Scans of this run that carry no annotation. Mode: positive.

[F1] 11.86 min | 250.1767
105.936: 6 | 114.073: 7 | 120.101: 9 | 121.069: 9 | 139.937: 8 | 149.905: 7 | 157.068: 7 | 167.917: 7 | 176.983: 7 | 208.940: 13 | 211.923: 13 | 231.175: 8 | 234.955: 7 | 250.176: 100

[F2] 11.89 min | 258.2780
74.928: 15 | 114.072: 15 | 129.095: 13 | 135.116: 13 | 138.007: 13 | 179.108: 14 | 187.033: 13 | 190.874: 15 | 207.873: 18 | 217.852: 18 | 239.169: 14 | 256.266: 13 | 256.300: 30 | 258.275: 100

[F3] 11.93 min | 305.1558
93.936: 3 | 134.929: 3 | 171.968: 3 | 181.126: 3 | 227.895: 3 | 234.044: 3 | 238.939: 4 | 245.898: 3 | 247.893: 3 | 250.920: 3 | 252.088: 3 | 259.024: 3 | 293.856: 5 | 305.156: 100

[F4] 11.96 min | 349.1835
240.924: 7 | 250.176: 16 | 252.009: 6 | 276.100: 6 | 279.883: 5 | 287.928: 6 | 288.226: 6 | 291.203: 6 | 302.888: 6 | 317.903: 5 | 324.362: 7 | 325.855: 5 | 331.930: 7 | 349.183: 100

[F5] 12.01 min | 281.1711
66.956: 6 | 116.885: 6 | 145.010: 5 | 171.063: 21 | 173.067: 5 | 177.106: 5 | 189.037: 6 | 197.910: 5 | 198.899: 6 | 215.933: 5 | 230.145: 6 | 233.068: 5 | 279.190: 5 | 281.173: 100

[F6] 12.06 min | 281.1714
90.953: 1 | 105.850: 1 | 133.083: 1 | 134.892: 1 | 137.059: 1 | 171.061: 10 | 172.073: 2 | 181.083: 1 | 196.908: 1 | 198.153: 1 | 202.095: 1 | 240.146: 1 | 279.197: 2 | 281.173: 100

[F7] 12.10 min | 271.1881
58.892: 8 | 128.952: 6 | 144.960: 6 | 161.875: 7 | 183.982: 6 | 193.117: 7 | 226.950: 6 | 228.016: 8 | 247.227: 7 | 248.822: 7 | 250.155: 7 | 268.193: 7 | 269.200: 7 | 271.189: 100

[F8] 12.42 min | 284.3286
110.108: 7 | 135.083: 7 | 148.006: 9 | 149.132: 9 | 168.915: 7 | 184.878: 7 | 193.908: 7 | 195.138: 9 | 235.022: 7 | 244.866: 6 | 265.898: 7 | 267.194: 15 | 282.319: 8 | 284.330: 100

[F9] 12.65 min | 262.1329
88.094: 28 | 145.939: 21 | 159.970: 19 | 172.859: 26 | 190.779: 19 | 194.866: 23 | 200.902: 20 | 209.890: 22 | 212.058: 24 | 232.925: 20 | 237.102: 23 | 238.785: 23 | 242.074: 20 | 262.134: 100

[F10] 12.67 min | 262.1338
45.972: 14 | 46.065: 15 | 97.923: 18 | 129.035: 14 | 137.827: 17 | 146.086: 13 | 154.019: 15 | 157.094: 13 | 174.886: 19 | 181.952: 19 | 182.823: 15 | 201.202: 21 | 259.131: 18 | 262.134: 100

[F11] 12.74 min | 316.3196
54.933: 12 | 76.025: 8 | 135.930: 9 | 141.120: 8 | 173.130: 8 | 176.115: 8 | 187.983: 8 | 226.243: 7 | 236.034: 9 | 283.884: 10 | 288.007: 8 | 298.311: 11 | 314.170: 8 | 316.321: 100

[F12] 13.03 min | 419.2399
143.959: 6 | 149.024: 8 | 170.019: 6 | 196.143: 7 | 210.123: 6 | 230.042: 9 | 263.160: 6 | 277.335: 6 | 295.262: 6 | 335.336: 6 | 341.035: 6 | 380.312: 7 | 416.306: 7 | 419.239: 100

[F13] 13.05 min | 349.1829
105.957: 5 | 129.156: 4 | 234.245: 4 | 235.868: 4 | 236.942: 4 | 288.925: 4 | 325.848: 4 | 325.923: 4 | 329.046: 4 | 337.179: 5 | 346.185: 5 | 346.255: 5 | 347.226: 8 | 349.182: 100

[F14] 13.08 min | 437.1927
208.143: 6 | 211.189: 6 | 244.051: 7 | 279.198: 7 | 305.984: 6 | 317.655: 6 | 320.068: 6 | 321.137: 6 | 357.355: 9 | 363.828: 7 | 388.103: 6 | 397.284: 7 | 421.353: 10 | 437.194: 100

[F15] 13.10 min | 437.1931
102.908: 10 | 141.963: 9 | 147.023: 8 | 160.029: 9 | 263.231: 9 | 266.883: 11 | 310.166: 9 | 311.166: 9 | 334.809: 10 | 378.022: 9 | 389.009: 9 | 434.325: 9 | 434.811: 13 | 437.196: 100

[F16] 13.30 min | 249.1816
151.002: 5 | 153.128: 9 | 170.086: 6 | 190.927: 5 | 191.176: 6 | 194.154: 5 | 196.807: 5 | 206.081: 5 | 208.950: 6 | 209.190: 10 | 226.950: 6 | 229.180: 5 | 238.991: 5 | 249.182: 100

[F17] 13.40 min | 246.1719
109.108: 43 | 145.963: 42 | 149.135: 43 | 154.144: 46 | 156.999: 56 | 157.053: 100 | 161.083: 49 | 175.063: 75 | 177.151: 44 | 179.936: 57 | 192.182: 57 | 193.015: 46 | 209.193: 88 | 244.260: 44

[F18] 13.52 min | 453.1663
233.110: 7 | 239.161: 39 | 240.167: 7 | 255.954: 7 | 257.179: 7 | 369.062: 7 | 393.192: 7 | 411.055: 7 | 411.205: 7 | 421.152: 8 | 435.378: 7 | 437.195: 9 | 439.870: 8 | 453.165: 100

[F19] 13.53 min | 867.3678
158.975: 2 | 202.108: 3 | 314.813: 2 | 315.074: 2 | 357.425: 2 | 432.145: 2 | 433.242: 2 | 436.043: 2 | 437.196: 3 | 453.166: 100 | 454.170: 24 | 455.165: 16 | 456.168: 2 | 457.172: 2

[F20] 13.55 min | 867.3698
133.064: 4 | 285.878: 4 | 300.887: 4 | 424.716: 4 | 443.018: 4 | 452.067: 4 | 453.091: 5 | 453.165: 100 | 453.240: 6 | 454.170: 32 | 455.170: 11 | 588.920: 4 | 732.246: 5 | 811.297: 4

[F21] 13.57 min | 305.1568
129.098: 4 | 156.941: 5 | 173.074: 5 | 196.924: 5 | 223.886: 5 | 227.087: 6 | 239.161: 10 | 255.894: 5 | 260.975: 6 | 263.899: 4 | 265.035: 4 | 283.283: 7 | 299.329: 4 | 305.157: 100

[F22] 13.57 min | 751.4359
185.859: 1 | 337.233: 100 | 338.237: 20 | 339.238: 4 | 437.193: 25 | 438.195: 10 | 439.195: 1

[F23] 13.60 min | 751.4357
62.046: 2 | 160.079: 2 | 212.775: 2 | 243.952: 3 | 283.803: 2 | 336.052: 2 | 337.235: 100 | 338.237: 24 | 347.190: 2 | 437.193: 30 | 438.194: 13 | 465.274: 2 | 515.733: 2 | 748.564: 2

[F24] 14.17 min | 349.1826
98.005: 4 | 215.270: 4 | 230.172: 4 | 237.075: 5 | 252.126: 3 | 268.902: 5 | 305.118: 4 | 309.164: 4 | 325.866: 4 | 327.060: 4 | 332.177: 4 | 335.151: 4 | 347.183: 4 | 349.184: 100

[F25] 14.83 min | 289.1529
95.090: 10 | 129.064: 7 | 142.068: 9 | 169.164: 8 | 178.029: 7 | 181.810: 7 | 200.886: 8 | 233.090: 49 | 234.104: 8 | 235.093: 7 | 258.868: 10 | 263.907: 8 | 287.187: 8 | 289.153: 100

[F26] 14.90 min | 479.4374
252.170: 6 | 277.985: 5 | 321.324: 11 | 386.457: 5 | 398.415: 5 | 405.690: 5 | 419.011: 5 | 422.355: 12 | 461.427: 17 | 462.435: 6 | 463.429: 9 | 469.024: 5 | 477.386: 5 | 479.439: 100

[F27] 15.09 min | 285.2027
111.115: 6 | 151.144: 4 | 173.866: 5 | 177.113: 4 | 178.108: 5 | 217.106: 5 | 218.873: 5 | 235.905: 5 | 245.854: 5 | 247.051: 6 | 277.120: 5 | 279.823: 5 | 283.282: 5 | 285.202: 100

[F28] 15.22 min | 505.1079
50.927: 8 | 99.950: 7 | 173.022: 100 | 174.024: 19 | 205.046: 12 | 221.014: 8 | 311.074: 7 | 321.077: 8 | 323.057: 16 | 355.069: 8 | 373.081: 10 | 391.034: 10 | 405.980: 8 | 464.137: 8

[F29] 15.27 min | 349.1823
109.946: 2 | 147.069: 2 | 157.886: 2 | 167.198: 3 | 170.841: 2 | 231.150: 2 | 255.202: 2 | 265.844: 2 | 282.789: 2 | 284.126: 2 | 300.226: 2 | 320.262: 3 | 347.219: 3 | 349.185: 100

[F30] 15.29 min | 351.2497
125.987: 3 | 133.081: 3 | 165.006: 3 | 172.086: 3 | 215.889: 3 | 221.789: 3 | 241.072: 3 | 291.234: 3 | 315.150: 3 | 322.201: 3 | 349.076: 4 | 349.184: 95 | 349.281: 3 | 351.250: 100

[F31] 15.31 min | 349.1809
84.976: 2 | 151.073: 2 | 173.813: 3 | 211.137: 2 | 225.112: 2 | 239.760: 2 | 259.206: 2 | 273.227: 2 | 292.866: 2 | 317.094: 2 | 333.403: 2 | 340.946: 2 | 347.197: 2 | 349.181: 100

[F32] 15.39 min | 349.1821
90.978: 5 | 121.026: 4 | 151.115: 5 | 152.142: 5 | 201.814: 5 | 240.004: 7 | 255.261: 6 | 301.188: 5 | 347.298: 5 | 349.182: 100

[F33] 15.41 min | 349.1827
95.072: 3 | 149.057: 3 | 175.015: 3 | 185.803: 3 | 275.694: 3 | 277.217: 3 | 282.845: 3 | 311.331: 3 | 325.001: 3 | 335.658: 3 | 344.832: 3 | 346.045: 3 | 347.264: 4 | 349.184: 100

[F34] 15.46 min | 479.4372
154.058: 8 | 226.953: 10 | 291.917: 9 | 321.324: 25 | 322.326: 14 | 418.742: 13 | 421.364: 21 | 422.361: 13 | 439.291: 9 | 461.426: 62 | 462.425: 12 | 462.487: 8 | 463.426: 10 | 479.438: 100

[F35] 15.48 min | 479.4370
158.957: 3 | 321.326: 14 | 343.760: 2 | 352.913: 2 | 411.484: 3 | 421.356: 5 | 422.366: 3 | 423.369: 3 | 459.038: 3 | 461.428: 18 | 462.426: 8 | 477.327: 5 | 477.424: 3 | 479.439: 100

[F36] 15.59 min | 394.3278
122.059: 6 | 153.941: 5 | 169.055: 6 | 190.185: 7 | 290.348: 7 | 299.281: 6 | 329.191: 6 | 331.919: 6 | 374.971: 6 | 386.810: 5 | 391.293: 6 | 392.315: 25 | 392.802: 5 | 394.327: 100

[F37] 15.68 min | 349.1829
169.107: 2 | 205.139: 5 | 233.062: 3 | 238.016: 2 | 238.179: 3 | 266.934: 3 | 270.314: 3 | 277.989: 3 | 296.694: 2 | 307.120: 3 | 307.155: 3 | 318.859: 3 | 347.187: 4 | 349.183: 100

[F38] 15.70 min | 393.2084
112.080: 5 | 149.132: 4 | 199.806: 4 | 222.765: 4 | 226.946: 4 | 227.835: 5 | 248.900: 5 | 275.149: 5 | 334.178: 5 | 335.227: 4 | 338.786: 4 | 340.238: 4 | 391.281: 11 | 393.209: 100

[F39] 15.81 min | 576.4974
102.079: 11 | 133.938: 9 | 156.176: 10 | 183.813: 9 | 219.171: 11 | 299.311: 14 | 300.938: 11 | 301.137: 100 | 302.131: 10 | 302.162: 10 | 386.793: 11 | 395.175: 11 | 439.982: 11 | 576.498: 33

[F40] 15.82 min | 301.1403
130.070: 2 | 162.135: 2 | 176.040: 2 | 212.942: 2 | 221.262: 2 | 229.128: 2 | 236.967: 2 | 255.980: 2 | 257.247: 2 | 277.823: 2 | 283.177: 2 | 286.906: 2 | 299.206: 3 | 301.140: 100

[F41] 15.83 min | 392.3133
149.032: 30 | 164.062: 25 | 211.973: 27 | 225.046: 37 | 226.032: 28 | 265.010: 35 | 266.028: 28 | 284.961: 26 | 295.215: 27 | 343.340: 31 | 372.109: 32 | 381.248: 31 | 390.478: 35 | 392.309: 100

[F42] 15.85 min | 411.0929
157.022: 8 | 213.129: 6 | 217.207: 7 | 242.112: 8 | 257.224: 6 | 267.947: 8 | 275.166: 9 | 291.262: 7 | 326.971: 6 | 355.180: 7 | 389.481: 6 | 397.341: 7 | 409.316: 7 | 411.096: 100

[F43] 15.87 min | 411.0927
250.179: 5 | 252.273: 2 | 257.097: 2 | 278.179: 2 | 285.251: 2 | 313.192: 3 | 343.238: 3 | 364.806: 2 | 371.158: 2 | 393.384: 3 | 396.774: 2 | 409.328: 3 | 409.396: 3 | 411.095: 100

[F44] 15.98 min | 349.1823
99.916: 5 | 184.017: 5 | 207.065: 5 | 223.010: 6 | 244.870: 6 | 281.907: 5 | 282.913: 5 | 292.687: 7 | 306.092: 11 | 307.098: 5 | 324.098: 16 | 325.110: 5 | 347.215: 6 | 349.184: 100

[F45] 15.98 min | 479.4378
59.066: 7 | 125.109: 6 | 217.096: 6 | 246.224: 7 | 321.320: 13 | 421.362: 23 | 422.369: 9 | 461.428: 53 | 462.437: 24 | 463.425: 8 | 463.448: 7 | 464.423: 8 | 477.156: 6 | 479.439: 100

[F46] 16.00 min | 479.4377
99.058: 8 | 102.042: 8 | 109.079: 8 | 126.108: 7 | 159.121: 8 | 208.126: 9 | 225.143: 10 | 281.274: 8 | 309.357: 9 | 421.360: 26 | 423.366: 12 | 461.430: 64 | 462.427: 26 | 479.440: 100

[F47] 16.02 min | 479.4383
126.108: 11 | 210.126: 10 | 225.141: 13 | 227.154: 11 | 321.315: 21 | 421.357: 14 | 422.357: 15 | 423.367: 13 | 461.199: 10 | 461.421: 58 | 462.429: 59 | 463.430: 10 | 477.302: 15 | 479.438: 100

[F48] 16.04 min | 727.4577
158.965: 5 | 199.087: 6 | 301.142: 17 | 333.779: 6 | 357.897: 5 | 450.788: 5 | 457.268: 6 | 529.363: 6 | 567.351: 5 | 576.069: 6 | 687.432: 8 | 695.539: 6 | 707.769: 5 | 727.461: 100

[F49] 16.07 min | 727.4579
87.930: 4 | 235.124: 3 | 252.886: 3 | 286.708: 3 | 301.137: 6 | 320.875: 3 | 321.170: 3 | 384.391: 3 | 469.310: 3 | 644.408: 4 | 685.438: 4 | 686.434: 3 | 691.184: 3 | 727.460: 100

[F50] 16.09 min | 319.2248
151.098: 7 | 159.201: 6 | 162.143: 7 | 177.167: 7 | 219.133: 7 | 229.168: 6 | 232.980: 8 | 246.145: 6 | 259.941: 6 | 278.059: 6 | 282.156: 7 | 299.092: 6 | 304.826: 8 | 319.222: 100

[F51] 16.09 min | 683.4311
171.147: 7 | 177.112: 8 | 301.095: 7 | 301.130: 7 | 436.310: 6 | 504.360: 6 | 531.173: 6 | 581.815: 6 | 617.586: 7 | 619.299: 8 | 625.406: 7 | 664.447: 7 | 681.367: 6 | 683.432: 100

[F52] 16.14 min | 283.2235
131.022: 7 | 145.125: 9 | 178.114: 6 | 183.986: 10 | 184.019: 7 | 186.930: 8 | 192.865: 7 | 195.021: 7 | 209.866: 8 | 251.156: 8 | 281.200: 7 | 281.243: 7 | 283.224: 100

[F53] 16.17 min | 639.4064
213.102: 3 | 216.094: 3 | 259.120: 3 | 296.907: 3 | 365.124: 3 | 365.189: 3 | 553.300: 5 | 555.227: 4 | 567.292: 3 | 586.250: 3 | 611.394: 3 | 620.388: 4 | 627.817: 4 | 639.409: 100

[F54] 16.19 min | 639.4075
183.094: 3 | 365.181: 3 | 405.935: 4 | 432.195: 4 | 441.273: 3 | 466.326: 3 | 471.251: 4 | 491.000: 3 | 508.301: 3 | 532.692: 5 | 553.296: 7 | 637.284: 4 | 637.388: 3 | 639.406: 100

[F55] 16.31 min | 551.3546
171.059: 4 | 184.111: 2 | 302.253: 2 | 331.160: 3 | 351.270: 2 | 383.042: 2 | 425.211: 3 | 465.249: 2 | 471.091: 2 | 471.191: 2 | 479.287: 2 | 502.605: 2 | 541.664: 2 | 551.354: 100

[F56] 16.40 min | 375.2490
105.072: 10 | 157.097: 7 | 158.963: 8 | 161.953: 8 | 184.882: 9 | 199.172: 9 | 206.882: 9 | 217.096: 8 | 268.998: 8 | 305.149: 15 | 315.173: 11 | 317.231: 10 | 372.171: 10 | 375.251: 100

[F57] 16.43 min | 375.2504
114.853: 7 | 162.117: 6 | 183.841: 6 | 262.238: 6 | 290.145: 6 | 303.139: 7 | 310.190: 11 | 315.158: 9 | 316.068: 7 | 320.029: 7 | 336.836: 7 | 359.781: 7 | 373.281: 8 | 375.248: 100

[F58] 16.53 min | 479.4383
125.106: 19 | 156.102: 8 | 225.144: 10 | 344.915: 7 | 394.266: 8 | 421.358: 16 | 423.378: 9 | 461.245: 7 | 461.425: 52 | 462.427: 18 | 463.438: 10 | 463.796: 8 | 470.723: 7 | 479.437: 100

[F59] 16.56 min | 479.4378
66.059: 6 | 125.104: 10 | 202.100: 5 | 225.139: 9 | 288.800: 6 | 321.323: 7 | 373.657: 6 | 412.077: 6 | 421.369: 7 | 422.360: 9 | 461.427: 41 | 462.430: 23 | 463.427: 13 | 479.437: 100

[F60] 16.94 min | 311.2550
57.021: 1 | 149.018: 1 | 151.043: 2 | 165.052: 5 | 215.121: 1 | 221.147: 1 | 243.253: 1 | 258.042: 1 | 268.054: 2 | 275.979: 1 | 291.918: 1 | 309.128: 2 | 309.206: 32 | 311.256: 100

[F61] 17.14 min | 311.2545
69.927: 3 | 97.103: 3 | 107.968: 3 | 109.102: 3 | 121.100: 3 | 123.117: 3 | 125.133: 3 | 182.021: 3 | 184.884: 3 | 188.977: 2 | 238.081: 3 | 309.170: 3 | 309.204: 17 | 311.254: 100

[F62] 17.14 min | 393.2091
124.144: 7 | 163.980: 5 | 178.122: 6 | 237.176: 6 | 262.183: 5 | 263.189: 6 | 293.149: 7 | 323.696: 5 | 332.177: 5 | 345.305: 5 | 374.293: 6 | 375.831: 5 | 391.165: 7 | 393.211: 100

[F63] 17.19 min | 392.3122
164.104: 7 | 192.135: 11 | 220.166: 9 | 221.173: 39 | 222.175: 14 | 236.165: 14 | 238.178: 9 | 250.179: 18 | 264.203: 8 | 276.194: 25 | 374.299: 19 | 375.318: 8 | 390.289: 7 | 392.313: 100

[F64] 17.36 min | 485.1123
183.166: 1 | 234.912: 1 | 235.144: 1 | 272.779: 1 | 358.372: 1 | 375.690: 1 | 382.234: 2 | 430.915: 1 | 441.307: 1 | 453.370: 1 | 455.666: 1 | 461.381: 2 | 482.294: 3 | 485.111: 100

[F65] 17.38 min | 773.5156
88.987: 4 | 226.948: 5 | 311.254: 4 | 430.925: 5 | 467.299: 4 | 495.289: 8 | 496.294: 4 | 497.298: 3 | 498.898: 4 | 519.287: 5 | 634.867: 5 | 753.437: 3 | 771.480: 4 | 773.513: 100

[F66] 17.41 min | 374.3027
173.084: 10 | 179.108: 9 | 238.907: 9 | 248.178: 8 | 303.894: 8 | 305.158: 5 | 306.886: 6 | 372.169: 9 | 372.203: 10 | 374.302: 100

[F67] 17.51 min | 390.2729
107.970: 38 | 121.021: 39 | 148.118: 40 | 149.024: 100 | 167.029: 41 | 168.039: 39 | 169.034: 41 | 261.190: 33 | 329.259: 37 | 342.175: 41 | 385.682: 44 | 390.268: 25

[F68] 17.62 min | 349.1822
109.104: 4 | 149.132: 4 | 151.154: 3 | 187.153: 4 | 212.162: 4 | 277.883: 3 | 309.223: 3 | 312.152: 3 | 317.276: 3 | 321.687: 3 | 335.291: 11 | 347.171: 3 | 347.223: 3 | 349.182: 100

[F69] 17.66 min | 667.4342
139.150: 9 | 326.269: 7 | 475.347: 9 | 509.832: 7 | 551.328: 8 | 599.447: 100 | 600.455: 49 | 601.452: 10 | 601.538: 7 | 609.386: 7 | 621.435: 17 | 663.615: 9 | 664.462: 13 | 665.459: 9

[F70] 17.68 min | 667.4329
173.080: 7 | 253.016: 8 | 352.802: 7 | 379.061: 8 | 380.946: 7 | 388.379: 7 | 437.418: 7 | 458.363: 7 | 599.453: 100 | 600.457: 55 | 601.449: 12 | 621.434: 17 | 631.515: 7 | 667.434: 9

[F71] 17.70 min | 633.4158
105.937: 9 | 158.967: 11 | 184.893: 9 | 226.953: 32 | 253.016: 9 | 301.147: 9 | 324.991: 9 | 343.219: 12 | 362.934: 16 | 528.105: 9 | 627.769: 10 | 631.009: 9 | 631.384: 10 | 633.417: 100

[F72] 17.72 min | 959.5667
226.948: 9 | 276.862: 6 | 309.272: 7 | 584.737: 6 | 589.855: 7 | 599.422: 7 | 674.446: 6 | 681.357: 12 | 775.519: 7 | 823.706: 6 | 844.346: 7 | 878.829: 7 | 955.587: 9 | 959.567: 100

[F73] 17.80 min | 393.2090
175.143: 5 | 249.217: 7 | 253.198: 6 | 303.783: 5 | 316.793: 5 | 319.296: 5 | 329.234: 6 | 331.205: 6 | 343.834: 5 | 347.197: 8 | 352.166: 5 | 352.928: 6 | 391.245: 5 | 393.209: 100

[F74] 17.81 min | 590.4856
135.118: 39 | 137.127: 43 | 161.135: 73 | 164.077: 41 | 173.076: 91 | 213.148: 40 | 255.169: 42 | 311.254: 66 | 329.273: 43 | 335.251: 78 | 338.269: 52 | 472.881: 41 | 571.467: 71 | 590.491: 100

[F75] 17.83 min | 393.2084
119.892: 6 | 158.957: 5 | 277.173: 5 | 277.249: 6 | 291.169: 7 | 321.758: 8 | 337.139: 6 | 367.058: 5 | 387.310: 5 | 391.068: 5 | 391.277: 8 | 391.306: 5 | 391.340: 7 | 393.209: 100

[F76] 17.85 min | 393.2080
82.889: 6 | 122.139: 6 | 143.154: 5 | 151.117: 7 | 158.965: 5 | 214.223: 7 | 226.977: 5 | 287.061: 5 | 293.249: 5 | 295.222: 5 | 309.966: 6 | 311.274: 6 | 391.344: 12 | 393.210: 100

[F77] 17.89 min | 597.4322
184.881: 1 | 212.948: 1 | 217.116: 2 | 226.948: 3 | 232.130: 2 | 233.871: 1 | 326.981: 2 | 353.302: 1 | 435.374: 3 | 436.378: 2 | 503.328: 1 | 557.151: 1 | 595.572: 1 | 597.435: 100

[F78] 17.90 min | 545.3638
135.026: 8 | 226.942: 7 | 242.121: 7 | 311.913: 8 | 337.249: 8 | 406.236: 10 | 429.852: 10 | 467.560: 9 | 478.376: 9 | 490.400: 8 | 514.300: 9 | 521.783: 9 | 543.388: 8 | 545.365: 100

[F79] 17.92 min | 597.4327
132.168: 1 | 226.950: 3 | 408.879: 1 | 435.380: 2 | 436.379: 1 | 440.397: 1 | 481.808: 1 | 488.581: 1 | 532.572: 1 | 541.839: 1 | 565.412: 1 | 575.093: 1 | 595.380: 1 | 597.434: 100

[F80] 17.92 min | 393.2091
95.085: 6 | 149.020: 5 | 171.152: 5 | 193.247: 5 | 199.030: 5 | 226.957: 6 | 261.187: 5 | 303.291: 5 | 355.246: 8 | 359.378: 7 | 361.307: 5 | 377.382: 6 | 391.194: 6 | 393.207: 100

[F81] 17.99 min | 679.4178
153.143: 2 | 219.184: 2 | 270.977: 2 | 284.690: 2 | 313.210: 3 | 323.179: 3 | 362.942: 2 | 597.510: 3 | 628.883: 3 | 659.607: 4 | 673.809: 2 | 677.406: 7 | 677.450: 5 | 679.422: 100

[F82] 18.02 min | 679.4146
146.182: 7 | 241.171: 7 | 304.868: 7 | 305.191: 8 | 329.209: 8 | 435.163: 8 | 450.179: 8 | 580.601: 7 | 636.178: 7 | 642.413: 8 | 657.396: 7 | 677.417: 14 | 677.450: 18 | 679.418: 100

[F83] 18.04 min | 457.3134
207.895: 8 | 210.169: 10 | 268.764: 9 | 349.890: 11 | 364.374: 9 | 393.216: 9 | 423.757: 9 | 425.254: 9 | 434.244: 9 | 436.379: 8 | 439.406: 10 | 455.308: 41 | 455.361: 10 | 457.311: 100

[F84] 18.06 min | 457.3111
148.120: 5 | 193.155: 4 | 316.232: 8 | 357.245: 5 | 359.121: 6 | 386.735: 4 | 412.300: 4 | 421.222: 4 | 425.982: 5 | 439.420: 5 | 443.280: 4 | 453.953: 4 | 455.313: 40 | 457.311: 100

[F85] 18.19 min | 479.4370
119.090: 11 | 125.126: 13 | 176.157: 11 | 217.110: 12 | 225.150: 18 | 234.087: 12 | 321.324: 16 | 326.765: 13 | 405.352: 11 | 421.346: 16 | 445.777: 14 | 461.432: 39 | 462.433: 25 | 479.437: 100

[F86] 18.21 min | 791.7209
161.050: 7 | 193.887: 8 | 195.103: 8 | 250.184: 8 | 349.155: 6 | 363.013: 8 | 378.270: 8 | 592.794: 7 | 653.879: 7 | 770.678: 7 | 787.628: 8 | 789.614: 6 | 789.683: 8 | 791.724: 100

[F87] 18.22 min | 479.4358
92.984: 12 | 217.103: 14 | 226.144: 10 | 227.148: 11 | 321.325: 15 | 372.986: 11 | 373.408: 11 | 421.363: 23 | 444.149: 11 | 460.150: 14 | 461.426: 53 | 462.425: 33 | 476.412: 10 | 479.439: 100

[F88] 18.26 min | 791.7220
158.971: 5 | 226.948: 7 | 310.920: 4 | 325.205: 8 | 337.138: 7 | 357.185: 5 | 387.323: 6 | 423.161: 4 | 462.183: 5 | 498.909: 4 | 504.293: 5 | 676.728: 5 | 706.112: 4 | 791.727: 100

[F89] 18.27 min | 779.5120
184.068: 19 | 185.088: 10 | 186.042: 8 | 186.232: 8 | 217.119: 7 | 226.951: 12 | 239.965: 7 | 243.943: 7 | 343.211: 9 | 379.928: 6 | 508.315: 7 | 510.849: 6 | 590.397: 7 | 779.513: 100

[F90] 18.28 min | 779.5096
135.090: 5 | 158.964: 9 | 162.906: 6 | 184.076: 6 | 226.953: 8 | 235.001: 6 | 364.271: 5 | 430.915: 6 | 470.347: 7 | 739.606: 6 | 775.520: 5 | 777.548: 6 | 777.946: 5 | 779.511: 100

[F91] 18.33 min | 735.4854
135.015: 7 | 144.103: 7 | 223.206: 7 | 226.954: 14 | 455.332: 6 | 456.374: 7 | 474.378: 9 | 475.236: 8 | 587.526: 6 | 596.503: 6 | 615.365: 6 | 622.405: 8 | 682.448: 6 | 735.492: 100

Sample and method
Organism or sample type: Peltigera hymenina (lichen)
Mass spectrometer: maXis
Study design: Surface scrapes from 110 spots of a single Peltigera lichen piece were extracted and analysed by LC-MS/MS to map small molecules and assign them to the microbial producers. The runs are spatial samples of one specimen, with no treatment groups.
Preparation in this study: Lichen surface scraped with a needle, extracted with organic solvent (50:50 acetonitrile/water), analysed by UHPLC on a C18 column with Maxis Q-TOF, positive ESI, data-dependent MS/MS.
Sample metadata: method: UHPLC C18, Maxis Q-TOF, positive ESI; extract: 50:50 acetonitrile/water; material: lichen surface scrape
Data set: Peltigera sp Lichen Average Surface Scrape
MassIVE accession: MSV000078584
